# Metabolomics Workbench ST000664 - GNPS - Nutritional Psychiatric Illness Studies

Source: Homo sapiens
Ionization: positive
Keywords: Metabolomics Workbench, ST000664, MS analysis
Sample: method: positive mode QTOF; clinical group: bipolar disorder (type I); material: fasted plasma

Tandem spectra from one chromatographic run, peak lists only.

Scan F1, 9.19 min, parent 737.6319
**weak, below 8%** 578.5132 180.0029 719.5875 194.9903 719.6121 439.3711 633.8954 612.7650
**medium, 8-33%** 59.0624 432.2932 179.0007 579.5363 684.5596 720.5231 720.6877 679.6102 677.5192 579.5229 431.2717
**strong, above 33% of base peak** 702.5796 679.5714 720.5858

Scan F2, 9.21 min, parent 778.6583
**weak, below 8%** 491.3371 237.0430 725.6114 461.2997
**medium, 8-33%** 473.3270 761.6259 221.0477
**strong, above 33% of base peak** 778.6557 743.6247

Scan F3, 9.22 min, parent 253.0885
**weak, below 8%** 134.9782
**medium, 8-33%** 253.0896
**strong, above 33% of base peak** 195.0363 116.9683 59.0629

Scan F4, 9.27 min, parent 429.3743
**weak, below 8%** 345.2706 149.0964 177.0937 235.0699 163.1097 205.1227 116.9674 215.1396 219.1395 401.3329 191.1428 175.1089 387.3606 268.9450 383.3303 311.0070 176.0800 137.0956
**medium, 8-33%** 371.0536 165.0904 195.0371
**strong, above 33% of base peak** 429.3720

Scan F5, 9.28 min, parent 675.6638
**weak, below 8%** 675.6580 658.6363
**strong, above 33% of base peak** 640.6245 360.3514

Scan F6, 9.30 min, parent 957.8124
**weak, below 8%** 640.6233 940.7139 899.7149 59.0636 238.9998 445.3655 648.5013 195.0363 763.5826 675.5775 922.7289 896.6399 763.6265 237.0767 300.2181 681.6290 646.4651 895.5541
**medium, 8-33%** 430.3763 897.6382 429.3727
**strong, above 33% of base peak** 957.8153

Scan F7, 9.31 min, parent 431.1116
**weak, below 8%** 134.9778
**medium, 8-33%** 116.9690 431.1175
**strong, above 33% of base peak** 237.0831 195.0354

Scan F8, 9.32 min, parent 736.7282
**weak, below 8%** 701.5764 431.2833 719.6026 467.4056 718.7166 637.6541
**medium, 8-33%** 493.4221 521.4555 519.4411 547.4679 603.5292 549.4890 59.0632
**strong, above 33% of base peak** 463.3738 439.3757 736.7247 575.5024 437.3622 465.3914 491.4108

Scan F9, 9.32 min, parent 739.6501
**weak, below 8%** 681.6201 465.3983 680.6578 466.3716 681.6573 80.9496 549.5103 681.5933 493.4124 441.3668 551.5270 467.3999 441.3890 440.4081
**medium, 8-33%** 680.6209 59.0624
**strong, above 33% of base peak** 739.6442

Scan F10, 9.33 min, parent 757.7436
**weak, below 8%** 696.5895 184.0733 355.2532 83.0862
**medium, 8-33%** 100.1129 697.5880 337.2411 338.2468
**strong, above 33% of base peak** 757.7385 675.5836

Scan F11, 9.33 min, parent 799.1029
**medium, 8-33%** 799.1021
**strong, above 33% of base peak** 411.0466 217.0182 605.0751

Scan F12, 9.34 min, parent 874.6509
**strong, above 33% of base peak** 680.6171 874.6436 217.0174
